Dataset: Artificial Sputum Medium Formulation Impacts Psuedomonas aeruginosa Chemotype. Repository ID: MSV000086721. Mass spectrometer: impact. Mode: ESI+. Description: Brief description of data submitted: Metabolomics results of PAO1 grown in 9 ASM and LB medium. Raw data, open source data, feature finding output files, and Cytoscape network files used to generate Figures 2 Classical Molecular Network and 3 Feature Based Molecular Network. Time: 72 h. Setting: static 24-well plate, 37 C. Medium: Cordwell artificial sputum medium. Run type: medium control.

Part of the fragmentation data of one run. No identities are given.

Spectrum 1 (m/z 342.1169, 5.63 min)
340.3560 100
268.0962 81
186.2216 31
200.1994 26
212.1083 19
184.2024 18
269.0953 13
83.0872 11
187.2267 8
184.1137 7
97.1026 7
124.9970 7
240.2344 6
163.0854 6
298.0464 6
328.0379 5
202.2155 5
155.1410 5
271.0869 5
313.1372 4
85.1021 4
157.1061 4
340.1249 4
166.0644 4
86.1012 4
149.0946 4
316.0913 4
269.0480 4

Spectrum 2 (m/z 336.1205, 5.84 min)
336.1208 100
256.9620 12
184.0748 12
107.0832 10
98.9753 8
121.0636 8
191.0056 6
95.0876 5
140.9001 5
173.0710 5
87.0445 5
236.0918 5
120.0810 5
204.1755 5
269.0997 5
275.1277 5
286.1348 5
191.9686 5
229.0554 4
81.0346 4
179.1547 4
242.1708 4
264.1612 4

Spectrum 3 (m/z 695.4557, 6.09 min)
695.4571 100
184.0735 16
380.2873 6
444.7420 5
258.1397 5
169.0213 4
654.4515 4
357.1196 4
400.7412 4
227.0918 4
499.2379 4
135.0312 4
343.2295 4
384.1937 4
478.3171 3
585.0385 3
403.0988 3
535.5947 3
637.4120 3

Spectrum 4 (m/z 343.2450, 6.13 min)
343.2455 100
186.2231 33
240.2364 7
156.1460 7
276.1556 6
202.2166 6
184.0695 5
83.0854 5
86.0997 4
155.1457 4
333.1313 4
143.9837 4
149.0736 4
217.1094 4
111.1201 4
157.0589 4
283.2928 4
296.2928 4
262.9782 4
186.0797 3
341.3578 3
141.0724 3
123.0527 3
150.0943 3
245.1842 3
200.0488 3
159.0498 3
201.1214 3

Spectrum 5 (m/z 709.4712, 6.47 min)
709.4699 100
184.0721 16
547.2435 1
386.1617 1
502.7582 1
479.3357 1
679.4529 1
102.0672 1
104.1083 1
395.0700 1
636.6761 1
412.3015 1
480.6896 1
434.7686 1
649.4030 1
389.1560 1
174.0903 1
337.0771 1
341.2171 1
533.2984 1
208.9523 1
341.3071 1

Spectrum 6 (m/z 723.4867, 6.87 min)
723.4857 100
184.0720 13
666.4830 3
421.2341 3
542.4870 2
104.1086 2
327.2538 1
321.1448 1
721.3662 1
261.9578 1
341.2965 1
598.7418 1
328.2559 1
510.3334 1
290.1275 1
313.2205 1
479.1890 1
125.0022 1
95.0847 1
219.1340 1
528.2599 1
185.9933 1
427.3743 1
245.1173 1
706.6871 1
336.1175 1
412.7261 1
141.0741 1

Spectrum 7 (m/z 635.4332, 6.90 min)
635.4342 100
184.0746 3
326.3768 1
185.0767 1
326.2028 1
86.0970 1
134.0872 1

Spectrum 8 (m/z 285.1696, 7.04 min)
121.0135 100
137.0072 34
118.9983 18
203.0920 13
122.0127 11
138.0077 8
104.9805 4
139.0060 3
123.0091 3
153.1100 3
75.0280 3
153.0054 3
149.0968 2
219.0807 2
122.9936 2
106.9822 2
131.9514 2
176.0770 2

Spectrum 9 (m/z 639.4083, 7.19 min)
639.4071 100
184.0725 34
185.0766 3
125.0001 2
326.3794 1

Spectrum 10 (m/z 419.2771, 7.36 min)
419.2770 100
184.0719 13
293.1350 6
155.0736 5
333.1619 3
319.1927 3
221.0493 2
100.0463 2
171.1176 2
254.1037 2
268.0887 2
350.8107 2
172.9534 2
294.1451 2
128.9998 2
143.0842 2
347.2167 2
181.0289 2
309.0917 2
98.0350 2
124.1099 2
112.0501 2
154.0821 2
292.9936 2
251.0766 2
241.2390 2
295.1938 2
318.0071 2

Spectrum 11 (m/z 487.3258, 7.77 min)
487.3251 100
184.0738 26
264.2628 5
289.7144 5
373.1471 5
390.1965 5
170.9630 4
138.0890 4
420.8223 4
221.1943 4
252.1547 4
485.3116 4
175.1445 4
197.0784 4
240.1955 4
324.1190 4
130.0546 4
284.3114 4
233.1550 3
445.2667 3
338.1759 3
372.7543 3
150.0554 3
166.0646 3

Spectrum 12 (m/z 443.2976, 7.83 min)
443.2963 100
125.0000 7
184.0708 5
378.3182 5
214.0859 4
144.0798 4
424.3266 4
371.2794 4
255.1259 3
394.2096 3
206.0470 3
197.0206 3
190.0842 3
317.1810 2
103.0381 2
110.0589 2
163.0695 2
380.3363 2
181.0244 2
284.0959 2
341.0889 2
268.0960 2
319.1956 2
73.0261 2
168.0790 2
425.3296 2
224.0980 2
368.3410 2

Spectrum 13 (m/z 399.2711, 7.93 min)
399.2715 100
319.1954 22
184.0718 14
264.2676 5
397.1852 5
71.0728 4
100.0511 4
156.0484 3
284.2605 3
338.2051 3
265.2760 3
181.0293 3
249.2165 3
255.1811 3

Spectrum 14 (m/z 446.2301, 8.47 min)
446.2298 100
335.1129 36
307.0812 20
334.1039 12
336.1130 8
171.1349 6
320.0921 5
418.1990 4
184.0717 3
308.0947 2
185.0778 2
149.1370 2
399.2179 2
101.0612 2
309.1012 2
283.1789 2
149.0218 2
325.0949 1
307.0575 1
146.0808 1
154.9921 1
136.0597 1
120.9849 1
190.0194 1
333.2725 1
403.2442 1
419.2155 1
156.0878 1

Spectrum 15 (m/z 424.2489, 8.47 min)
378.2073 100
211.0978 67
379.2113 29
212.1006 16
267.0889 14
377.2922 13
239.0932 11
149.0226 10
282.8027 6
171.0063 5
240.0933 5
380.2152 4
171.1008 4
125.0023 4
269.0958 4
268.0933 4
227.0912 3
163.0152 3
325.1828 3
104.0506 3
150.0924 3
184.0761 3
242.0781 3
254.1187 3
381.2212 3
111.0541 3
315.1212 3
374.3398 3

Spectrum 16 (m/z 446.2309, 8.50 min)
446.2313 100
335.1134 23
307.0820 16
334.1075 14
320.0890 10
336.1192 9
418.2025 6
85.1035 4
312.2046 3
239.1328 2
294.0903 2
292.0613 2
310.8677 2
353.1884 2
325.2148 2
132.1023 2
262.0444 2
265.2684 2
247.1255 2
219.0807 2
268.0963 2
321.0995 2
431.3023 2
308.0920 2

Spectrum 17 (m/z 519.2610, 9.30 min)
519.2607 100
479.2677 7
107.0481 7
104.1068 6
517.4269 5
205.0833 5
290.1062 4
478.3346 4
345.1546 4
407.1992 4
475.3025 4
203.1382 4
273.1074 4
184.0728 4
348.1736 4
363.1756 4
517.3251 3
129.0529 3
219.0971 3
291.1176 3

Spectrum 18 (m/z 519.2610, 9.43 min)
519.2599 100
104.1073 6
215.1274 5
97.0658 4
195.0940 3
517.4026 3
105.0725 3
264.2689 3
179.1075 3
179.0642 3
127.0770 3
318.9498 3
440.7592 3
280.2979 3
493.3905 3
271.0863 2
375.2257 2
516.8265 2
390.3082 2
405.2185 2
133.0827 2

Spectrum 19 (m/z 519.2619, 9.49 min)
519.2616 100
211.0939 5
364.1801 4
331.1884 4
365.1785 4
517.4053 4
419.2316 3
391.3106 3
464.2128 3
479.2849 3
432.8033 3
137.0567 3
155.0428 3
405.1108 3
460.2293 3
225.0743 3
517.3167 3
175.0880 3
197.0848 3
254.1139 3
359.3206 3
482.0257 3
210.1527 3
258.1018 3
184.0747 2
238.1257 2
404.3035 2
405.2509 2

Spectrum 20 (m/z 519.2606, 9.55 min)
519.2607 100
363.1751 5
517.3666 4
134.0728 3
245.1024 3
209.0749 3
219.1365 3
253.1231 3
460.3542 3
397.2594 3
184.0725 3
121.0630 3
187.1441 3
123.0420 2
252.0520 2
123.0807 2
195.1358 2
197.0803 2
279.1660 2
404.3165 2
124.0465 2
215.1416 2
457.3797 2
517.2709 2
281.1398 2
329.1406 2
379.2473 2

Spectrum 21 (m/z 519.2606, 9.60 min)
519.2604 100
123.0403 5
517.3992 5
193.0858 4
365.1873 3
255.1170 3
420.2409 2
517.2312 2
288.1917 2
457.3021 2
269.0533 2
209.1637 2
264.2713 2
267.1844 2
270.3123 2
429.2287 2
153.0907 2
184.0745 2
263.1569 2
166.0644 2
223.0952 2
313.1230 2
252.2776 2
295.1552 2
132.0787 2

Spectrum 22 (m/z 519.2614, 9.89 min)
519.2614 100
363.1725 4
517.4203 4
347.1790 4
517.4456 3
252.0483 3
291.1082 3
311.1467 3
215.1259 2
123.0434 2
227.0759 2
160.0998 2
163.1157 2
431.2415 2
481.2908 2
161.1234 2
113.1103 2
213.1119 2
181.0901 2
459.3367 2
517.3635 2
417.2865 2
136.0727 2
153.1257 2
173.1294 2
459.3042 1
97.1015 1
149.0219 1

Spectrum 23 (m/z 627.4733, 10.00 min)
308.2579 100
377.2801 45
627.4738 24
309.2624 18
233.1901 12
378.2841 10
102.0540 5
525.8989 5
526.8959 4
234.1933 3
543.9040 2
310.2668 2
196.1334 2

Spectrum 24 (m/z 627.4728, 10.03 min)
308.2581 100
627.4739 44
377.2796 43
309.2626 24
233.1897 17
378.2820 13
525.8950 8
102.0552 7
196.1324 3
526.8992 3
310.2657 3
379.2879 2

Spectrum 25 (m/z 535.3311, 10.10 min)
363.1709 100
497.2805 52
307.1096 42
419.2341 30
282.2789 23
364.1750 23
475.2979 14
251.0467 10
420.2402 9
441.2189 9
299.3069 9
308.1151 5
281.2965 5
283.2816 5
498.2841 4
264.2731 4
309.1184 3
497.3697 3
476.3038 2
365.1762 2
252.0521 2

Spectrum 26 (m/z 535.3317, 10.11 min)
363.1709 100
497.2787 48
307.1082 46
419.2341 42
282.2780 27
364.1769 23
251.0472 22
475.2988 12
420.2368 10
299.3075 9
308.1167 9
498.2847 8
283.2804 5
441.2147 5
476.3004 5
457.3583 4
132.1062 4
366.1803 3
264.2679 3
421.2296 3
497.3416 3
137.0954 3
365.1749 3
281.2975 3
377.1805 2
252.0499 2
307.1515 2
69.0420 2

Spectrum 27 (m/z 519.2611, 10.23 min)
519.2617 100
250.1413 27
364.1769 20
308.1126 15
363.1782 15
278.1376 13
191.1045 11
209.1160 8
255.1185 8
252.0489 7
517.3743 7
307.1106 7
232.1353 6
365.1726 6
81.0715 6
517.2729 5
296.1450 5
517.4165 5
137.1030 5
187.0965 5
137.0586 5
269.1282 5
147.0792 4
321.1302 4
98.0689 4
320.2759 4
197.0803 4
135.0459 4

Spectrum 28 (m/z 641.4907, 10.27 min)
233.1884 100
102.0544 55
641.4894 27
391.2924 20
334.2344 17
234.1956 16
392.3004 7
177.1283 5
335.2421 5
121.0680 5
181.0827 4
149.1003 4
584.4724 4
95.0851 3
264.1294 3
559.4153 3
639.9396 3
103.0544 3
123.0452 3
163.0794 3
173.0774 3
163.1075 2
313.2762 2
639.5342 2
59.0621 2
157.0879 2
341.1612 2
190.0952 2

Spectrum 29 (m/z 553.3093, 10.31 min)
363.1712 100
307.1108 50
551.6295 45
419.2366 26
364.1762 19
420.2394 16
123.0413 14
553.3075 14
296.2540 13
282.2771 13
251.0417 13
281.2958 11
551.5196 11
183.0613 9
260.1611 8
309.1297 8
97.1014 6
551.3232 6
194.0859 6
271.2709 6
279.1290 6
475.3089 6
297.2662 6
124.0832 6
321.1581 5
293.1357 5
124.1201 5
221.0819 5

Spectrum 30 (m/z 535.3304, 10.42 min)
363.1712 100
307.1080 64
497.2791 37
282.2768 36
419.2346 33
364.1747 28
251.0473 27
281.2972 16
441.2179 14
533.4240 10
309.1168 8
308.1079 7
476.2961 6
239.2400 6
252.0472 6
378.2997 6
475.3084 5
243.1055 5
95.0845 5
417.3094 5
442.2152 5
365.2273 5
149.0237 4
275.1924 4
299.3162 4
310.0689 4
420.2108 4
292.2014 4

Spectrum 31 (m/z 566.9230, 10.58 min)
282.2786 100
310.3085 43
299.3083 25
309.3269 22
327.3324 21
283.2824 20
281.2939 13
311.3119 12
123.0403 11
328.3423 10
193.1239 9
527.8813 8
369.2578 7
123.1173 6
292.1657 6
97.0658 6
312.9194 6
305.1399 6
255.1230 5
423.2022 5
547.5527 5
341.2310 5
236.2320 5
301.3160 5
377.2657 5

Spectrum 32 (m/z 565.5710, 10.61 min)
310.3114 100
282.2797 72
327.3374 48
299.3068 35
309.3259 26
565.5673 20
311.3094 18
281.2966 17
283.2814 17
328.3407 15
563.3768 9
547.5532 8
300.3160 7
166.0953 7
525.9062 6
278.1731 5
284.1525 5
194.0910 5
223.0888 5
335.3283 5
354.3469 5
459.3154 5
298.3508 5
312.3140 5
448.4652 5
123.0424 4
338.1996 4
99.0803 4

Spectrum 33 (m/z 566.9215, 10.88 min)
282.2780 100
310.3098 100
281.2921 42
264.2681 36
327.3359 30
283.2836 26
299.3033 22
309.3271 19
311.3134 16
300.3065 13
123.0394 12
526.9056 12
565.2626 11
525.9046 11
81.0346 9
265.2629 8
183.0997 8
325.1169 8
137.0587 7
94.0650 6
238.2423 6
381.1658 6
277.0999 6
205.0830 6
285.2885 6
197.0847 6
447.3447 6
321.1325 6

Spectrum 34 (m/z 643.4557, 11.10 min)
643.4551 100
329.1584 9
365.2314 7
101.0802 6
243.1541 6
387.2130 5
351.1849 5
517.3852 4
193.0674 4
389.2489 4
413.2989 4
285.1530 4
251.1259 4
163.1459 4
421.2198 4
641.9419 3
151.1085 3
223.0902 3
453.2144 3
551.2172 3
525.9075 3

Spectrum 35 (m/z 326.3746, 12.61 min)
326.3750 100
186.2199 16
104.9914 4
184.8865 4
187.2189 4
80.9473 4
85.1015 2
184.2020 2
186.9973 2
185.2083 1
268.2670 1
91.0564 1
184.1546 1
197.0748 1
207.0978 1
281.1326 1
82.9440 1
183.0627 1
195.0975 1
246.1023 1
282.3031 1
123.0411 1

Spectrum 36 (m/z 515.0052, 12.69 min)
186.9937 100
104.9916 51
268.9967 47
187.9976 4
270.0009 3

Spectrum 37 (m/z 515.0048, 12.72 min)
186.9933 100
104.9916 58
268.9962 52
187.9964 5
270.0002 4

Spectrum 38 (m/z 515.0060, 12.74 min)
186.9937 100
104.9917 63
268.9966 48
187.9980 4
270.0012 2

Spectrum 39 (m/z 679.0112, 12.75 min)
268.9965 100
186.9935 48
104.9918 12
433.0026 11
270.0008 8
351.0003 4
187.9968 2

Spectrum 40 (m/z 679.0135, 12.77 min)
268.9971 100
186.9945 53
433.0036 11
104.9923 10
270.0012 8
351.0019 8
187.9983 4
352.9725 2
271.0029 2

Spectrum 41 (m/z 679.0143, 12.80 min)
268.9975 100
186.9943 34
104.9922 15
433.0050 11
270.0009 7
351.0020 6
515.0085 3
187.9982 2
228.9836 2

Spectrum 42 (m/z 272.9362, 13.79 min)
98.9758 100
173.9624 17
114.9471 16
142.9511 11
154.9760 10
131.9738 10
232.9205 10
150.9158 10
144.9713 9
151.9649 9
119.0826 8
224.8857 8
229.8996 7
200.9202 7
204.8914 7
128.9635 6
155.9735 6
187.9850 6
266.1252 6
154.0723 6
191.9273 6
209.0000 6
246.8433 6
266.8472 6
127.9572 6
145.9666 6
159.0715 6
235.0049 6

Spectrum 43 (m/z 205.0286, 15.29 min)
145.0077 100
102.9979 30
102.9698 12
101.0170 10
163.0171 10
121.0085 10
146.0194 9
150.9478 6
142.9579 6
164.0299 6
146.9132 5
112.0065 5
129.9095 5
131.0025 5
147.0662 5

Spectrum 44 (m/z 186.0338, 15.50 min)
145.0081 100
102.9972 65
101.0179 30
104.9926 23
60.9868 14
163.0181 13
121.0077 11
113.0023 9
102.0193 6
112.1148 6
62.9834 6
84.9366 6
100.1153 6
112.9510 5
151.9786 5
136.9666 5
157.9952 5
127.0364 5

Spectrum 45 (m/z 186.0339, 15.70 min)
145.0070 100
101.0178 39
102.9982 37
121.0104 14
60.9886 11
146.0105 11
159.0697 7
103.0874 7
164.0200 7
130.9995 7
147.1214 6
163.0176 6
102.8895 5
102.9662 5
139.0190 5
109.9168 5
132.9977 5

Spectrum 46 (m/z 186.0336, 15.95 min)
101.0178 100
145.0082 68
102.9970 46
121.0055 31
131.0014 14
163.0215 10
146.0224 9
104.0023 7
105.9994 7
124.0326 7
144.0224 6
119.0292 6
104.9924 5
122.0142 5
112.0065 5
128.9815 5

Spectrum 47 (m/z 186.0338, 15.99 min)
145.0076 100
102.9969 73
121.0076 16
131.0019 13
163.0179 12
146.0102 12
101.0169 12
122.0141 9
164.0278 9
104.0015 9
96.9434 7
84.9976 6
144.0688 6
107.0607 5
126.8982 5
60.9881 5
159.0676 5
132.9994 5
